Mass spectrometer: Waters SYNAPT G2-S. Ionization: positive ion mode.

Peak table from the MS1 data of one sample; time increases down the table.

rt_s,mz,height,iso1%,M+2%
35,324.986,7.6e2,-,-
38,782.154,1.3e3,-,-
38,309.218,8.2e2,-,-
43,804.240,9.3e2,-,-
43,803.227,8.6e2,-,-
43,335.125,7.5e2,-,-
51,781.150,2.0e3,-,-
51,727.219,1.3e3,-,-
51,664.448,8.4e2,-,-
71,663.449,1.3e6,43,10
71,721.502,9.7e5,46,10
71,701.405,1.8e5,-,-
71,327.077,1.7e5,-,-
71,607.387,9.1e4,-,-
71,750.517,3.9e4,-,-
71,686.434,2.1e4,-,-
71,705.508,4.4e3,-,-
75,430.241,3.7e5,-,-
75,434.310,3.7e4,-,-
75,475.294,3.1e4,-,-
75,251.046,2.1e4,-,-
75,459.301,1.2e4,31,-
75,399.246,4.7e3,-,-
75,283.262,2.5e3,-,-
75,788.603,2.3e3,-,-
80,119.086,6.5e4,-,-
80,474.265,3.4e4,-,-
80,502.371,3.1e4,-,-
80,295.100,3.0e4,-,-
80,547.358,2.7e4,-,-
80,216.123,2.5e4,-,-
80,635.409,2.4e4,-,-
80,614.480,2.2e4,-,-
80,479.274,1.9e4,-,-
80,556.438,1.7e4,-,-
80,533.342,1.7e4,-,-
80,512.413,1.7e4,-,-
80,577.368,1.7e4,-,-
80,489.316,1.4e4,-,-
80,468.386,1.2e4,-,-
80,165.048,1.0e4,-,-
80,133.064,5.1e3,-,-
80,118.065,1.8e3,-,-
84,732.542,3.4e4,-,-
84,767.487,3.3e4,-,-
84,723.461,3.1e4,-,-
84,743.429,2.9e4,-,-
84,811.513,2.8e4,-,-
84,699.404,2.7e4,-,-
84,679.435,2.2e4,-,-
84,644.489,2.1e4,-,-
84,621.393,1.6e4,-,-
84,600.464,1.6e4,-,-
84,710.445,1.1e4,-,-
84,724.506,6.3e3,-,-
88,550.624,1.0e4,42,-
88,693.455,5.2e3,-,-
92,133.076,3.2e5,-,-
92,769.541,6.8e4,-,-
92,725.515,6.0e4,-,-
92,360.361,3.0e4,-,-
92,689.487,2.5e4,-,-
92,724.432,1.4e4,-,-
92,747.447,9.8e3,-,-
92,304.914,6.3e3,-,-
92,782.484,5.2e3,-,-
92,131.060,4.5e3,-,-
96,813.567,4.2e4,-,-
96,777.537,2.3e4,-,-
96,834.496,1.7e4,-,-
96,407.164,7.1e3,-,-
96,451.191,5.5e3,-,-
96,727.224,1.5e3,-,-
101,583.269,1.3e4,32,-
101,627.294,1.2e4,-,-
101,606.366,1.1e4,-,-
101,539.241,9.8e3,-,-
101,562.340,9.7e3,-,-
101,379.171,8.7e3,-,-
101,518.314,7.2e3,-,-
101,495.217,4.4e3,-,-
101,393.186,4.3e3,-,-
101,474.288,3.3e3,-,-
104,258.278,4.1e4,-,-
104,699.401,2.1e4,-,-
104,759.371,1.8e4,-,-
104,715.345,1.7e4,-,-
104,738.443,1.5e4,-,-
104,445.286,1.4e4,-,-
104,694.417,1.3e4,-,-
104,671.319,1.0e4,30,-
104,803.398,9.5e3,-,-
104,650.391,8.7e3,-,-
104,847.429,3.6e3,-,-
104,783.472,2.7e3,-,-
104,708.126,1.5e3,-,-
109,673.336,2.7e5,-,-
109,409.181,2.3e5,16,-
109,761.388,1.9e5,-,-
109,365.156,1.5e5,-,-
109,805.414,1.4e5,-,-
109,849.440,1.1e5,-,-
109,784.484,9.7e4,-,-
109,321.130,8.7e4,-,-
109,230.247,8.3e4,-,-
109,327.200,5.7e4,-,-
109,133.086,5.2e4,-,-
109,454.211,4.7e4,-,-
109,177.112,3.5e4,-,-
109,283.174,2.6e4,-,-
109,481.259,2.1e4,-,-
109,533.336,1.4e4,-,-
109,489.311,1.3e4,-,-
109,577.363,1.1e4,-,-
109,621.389,7.9e3,-,-
109,239.148,6.6e3,-,-
109,826.498,5.0e3,-,-
109,461.281,3.8e3,-,-
113,277.104,3.3e4,-,-
113,217.104,9.6e3,-,-
113,209.154,9.0e3,-,-
113,233.078,5.3e3,-,-
113,309.217,1.1e3,-,-
118,379.192,8.2e2,-,-
121,376.259,1.7e3,-,-
121,513.228,1.1e3,-,-
125,763.214,1.4e3,36,-
125,160.901,1.3e3,-,-
125,411.184,1.2e3,-,-
125,567.326,8.8e2,-,-
125,680.476,7.6e2,-,-
130,836.080,1.2e3,-,-
130,806.567,1.2e3,-,-
130,813.571,1.0e3,-,-
130,804.238,9.9e2,-,-
130,704.006,7.3e2,-,-
133,457.271,8.9e2,-,-
133,719.376,8.0e2,-,-
133,770.547,7.3e2,-,-
138,741.461,2.7e3,-,-
138,266.998,9.2e2,-,-
142,849.440,5.5e3,-,-
142,828.511,4.7e3,-,-
142,416.035,1.0e3,-,-
142,425.224,9.8e2,-,-
142,221.084,8.7e2,-,-
142,577.370,7.3e2,-,-
146,785.488,2.4e3,-,-
146,458.785,1.5e3,-,-
146,538.159,1.4e3,-,-
146,511.323,1.2e3,-,-
146,763.206,9.5e2,-,-
146,324.199,9.1e2,-,-
146,368.227,7.8e2,-,-
150,275.088,1.6e3,-,-
150,533.339,1.6e3,-,-
150,297.045,1.1e3,-,-
150,752.231,1.1e3,-,-
150,469.202,1.1e3,-,-
150,293.098,1.0e3,-,-
150,412.251,9.4e2,-,-
150,503.103,9.3e2,-,-
150,562.339,7.4e2,-,-
154,363.139,2.3e3,-,-
154,318.130,1.5e3,-,-
154,259.114,1.4e3,-,-
154,565.812,1.3e3,-,-
154,521.788,1.3e3,-,-
154,425.176,1.3e3,-,-
154,381.150,1.1e3,-,-
154,502.810,1.0e3,-,-
154,499.775,8.8e2,-,-
154,417.033,8.6e2,-,-
158,555.348,1.3e3,38,-
158,337.124,1.2e3,-,-
158,599.378,1.2e3,-,-
158,371.063,1.1e3,-,-
158,532.252,1.1e3,-,-
158,543.799,1.1e3,-,-
158,689.193,1.0e3,-,-
158,375.212,1.0e3,-,-
158,576.277,9.7e2,-,-
158,609.842,9.2e2,56,-
158,460.284,8.6e2,-,-
158,303.141,8.5e2,-,-
158,268.262,8.5e2,-,-
158,554.267,7.9e2,-,-
158,280.174,7.7e2,-,-
162,319.114,8.7e3,14,10
162,486.500,1.6e3,-,-
162,510.239,1.0e3,-,-
162,587.824,8.4e2,-,-
162,326.964,7.7e2,-,-
167,207.032,9.6e2,-,-
167,665.416,7.5e2,-,-
170,803.240,2.4e3,-,-
170,613.178,2.0e3,51,-
170,837.234,1.4e3,-,-
170,282.050,1.1e3,-,-
170,289.140,1.0e3,-,-
170,741.467,9.7e2,-,-
175,577.362,1.2e3,-,-
175,459.472,9.7e2,-,-
179,149.075,1.5e3,-,-
179,195.185,1.3e3,-,-
179,708.122,1.0e3,-,-
187,351.098,1.3e3,-,-
187,214.253,9.3e2,-,-
187,477.301,9.2e2,-,-
190,195.156,9.6e2,-,-
190,306.305,8.1e2,-,-
195,707.125,1.9e3,-,-
195,782.145,1.3e3,42,-
195,209.201,1.1e3,-,-
195,457.267,8.4e2,-,-
195,487.503,7.5e2,-,-
199,139.915,1.3e3,-,-
204,780.146,2.7e3,-,-
204,751.227,2.3e3,-,-
204,192.138,8.6e2,-,-
207,722.505,1.9e3,-,-
207,710.202,1.1e3,-,-
211,357.066,1.2e3,-,-
211,810.745,7.5e2,-,-
211,105.034,7.4e2,-,-
215,400.232,1.5e3,-,-
219,726.225,1.6e3,-,-
219,429.086,1.2e3,-,-
219,782.137,1.1e3,-,-
219,342.015,7.8e2,-,-
224,413.264,8.3e2,-,-
224,237.232,8.1e2,-,-
224,335.124,7.7e2,-,-
232,331.208,1.2e3,-,-
232,210.184,8.4e2,-,-
232,153.138,7.9e2,-,-
235,781.144,2.5e3,-,-
235,804.241,1.2e3,-,-
239,302.195,2.3e3,-,-
239,158.154,1.0e3,-,-
244,343.991,9.6e2,-,-
244,693.174,9.6e2,-,-
244,388.392,8.1e2,-,-
247,763.205,8.0e2,-,-
256,347.181,1.0e3,-,-
256,207.034,9.1e2,-,-
260,803.251,1.8e3,-,-
260,708.129,9.0e2,-,-
272,237.195,1.2e3,-,-
272,375.345,1.1e3,-,-
272,399.248,8.4e2,-,-
276,837.229,1.4e3,-,-
276,124.087,9.5e2,-,-
280,285.333,1.0e3,-,-
280,497.228,9.4e2,-,-
284,209.153,3.2e3,-,-
284,219.187,1.0e3,-,-
284,206.117,7.4e2,-,-
289,252.170,7.4e2,-,-
292,346.309,9.2e2,-,-
296,226.180,3.8e3,21,-
300,707.128,1.4e3,-,-
300,457.269,7.9e2,-,-
304,305.157,8.9e2,-,-
317,163.075,7.4e2,-,-
324,613.182,1.2e3,-,-
324,348.324,1.0e3,-,-
329,782.148,9.5e2,-,-
329,361.330,9.3e2,-,-
332,439.194,8.9e2,-,-
337,171.148,1.2e3,-,-
337,803.254,8.1e2,-,-
341,751.232,1.8e3,-,-
341,369.382,7.9e2,-,-
341,294.204,7.3e2,-,-
357,261.132,1.1e3,-,-
369,750.556,1.5e3,42,-
369,224.126,1.1e3,-,-
374,722.505,1.8e3,-,-
374,727.230,7.3e2,-,-
377,125.071,8.3e2,-,-
381,599.265,1.2e3,-,-
381,347.315,8.1e2,-,-
381,706.137,7.7e2,-,-
385,511.212,2.1e3,-,-
385,555.239,1.5e3,-,-
385,114.893,1.3e3,-,-
385,622.361,9.3e2,-,-
385,643.290,8.4e2,56,-
389,467.186,2.1e3,-,-
389,118.123,2.1e3,-,-
389,181.033,1.5e3,-,-
389,490.283,8.8e2,-,-
394,423.161,1.8e3,-,-
394,379.135,1.7e3,-,-
394,319.136,1.3e3,-,-
394,385.205,8.9e2,-,-
394,439.192,8.6e2,-,-
397,335.108,1.5e3,-,-
397,222.169,9.7e2,-,-
397,267.967,8.9e2,-,-
397,446.258,7.7e2,-,-
402,179.035,3.4e3,-,-
402,120.982,2.3e3,-,-
402,122.980,9.3e2,-,-
402,269.965,7.9e2,-,-
402,763.226,7.7e2,-,-
409,182.190,2.1e3,-,-
409,763.203,8.4e2,-,-
409,348.323,8.4e2,-,-
409,430.086,7.6e2,-,-
414,291.083,1.9e3,-,-
414,275.109,1.9e3,-,-
414,111.092,1.8e3,-,-
414,780.151,1.5e3,-,-
414,351.098,1.3e3,-,-
414,206.117,1.2e3,-,-
414,282.050,1.0e3,-,-
414,127.073,9.2e2,-,-
414,705.134,8.6e2,-,-
414,166.087,8.6e2,-,-
414,457.269,8.3e2,46,-
414,236.164,8.0e2,-,-
414,206.128,7.9e2,-,-
414,417.032,7.9e2,-,-
417,835.234,8.6e3,50,20
417,170.129,1.9e3,-,-
417,323.194,1.9e3,26,-
417,252.170,1.9e3,-,-
417,309.217,1.7e3,31,-
417,837.219,1.1e3,57,-
417,225.160,1.0e3,-,-
417,750.517,8.8e2,-,-
417,173.079,8.6e2,-,-
417,297.216,8.5e2,-,-
417,430.241,7.6e2,-,-
417,181.134,7.4e2,-,-
417,280.190,7.3e2,-,-
417,191.055,7.3e2,-,-
422,226.143,2.7e3,-,-
422,178.143,2.3e3,-,-
422,121.040,1.9e3,-,-
422,429.238,1.5e3,-,-
422,150.112,1.3e3,-,-
422,139.050,1.2e3,-,-
422,375.213,1.2e3,39,-
422,271.201,1.2e3,-,-
422,176.128,1.1e3,-,-
422,779.137,1.1e3,-,-
422,209.165,1.0e3,-,-
422,322.211,9.6e2,-,-
422,166.107,8.9e2,-,-
422,503.104,8.1e2,-,-
422,125.108,7.8e2,-,-
422,346.309,7.7e2,-,-
422,138.091,7.4e2,-,-
422,208.133,7.2e2,-,-
426,134.118,5.3e3,-,-
426,224.128,2.4e3,-,-
426,781.146,1.5e3,27,-
426,204.113,1.2e3,-,-
426,129.102,1.2e3,-,-
426,144.102,9.2e2,-,-
426,371.099,7.3e2,-,-
430,104.107,1.4e3,-,-
430,663.437,7.9e2,-,-
434,118.086,1.6e4,5,-
434,763.214,1.3e3,-,-
442,726.222,9.8e2,-,-
442,725.232,9.7e2,-,-
446,799.243,8.3e3,-,-
446,802.241,2.8e3,-,-
446,222.169,1.3e3,-,-
450,122.980,1.4e3,-,-
454,195.036,1.1e4,7,-
454,116.968,3.4e3,-,-
459,800.244,6.6e3,-,-
459,179.035,6.2e3,5,42
459,801.243,5.6e3,-,-
459,178.144,5.3e3,-,-
459,751.227,1.8e3,-,-
459,267.967,1.6e3,-,-
459,803.239,1.4e3,36,-
459,162.009,8.1e2,-,-
462,120.982,3.0e3,-,-
462,269.965,1.3e3,-,-
462,725.223,1.3e3,48,38
466,836.239,1.4e3,-,-
466,162.900,7.4e2,-,-
470,242.284,7.8e2,-,-
474,178.873,1.2e3,-,-
479,134.118,8.7e3,-,-
482,101.008,1.0e3,-,-
482,142.035,9.6e2,-,-
487,256.964,1.7e3,-,-
487,164.128,1.5e3,-,-
487,126.022,1.0e3,-,-
487,278.952,7.8e2,-,-
490,124.024,6.8e3,-,-
490,160.901,2.9e3,-,-
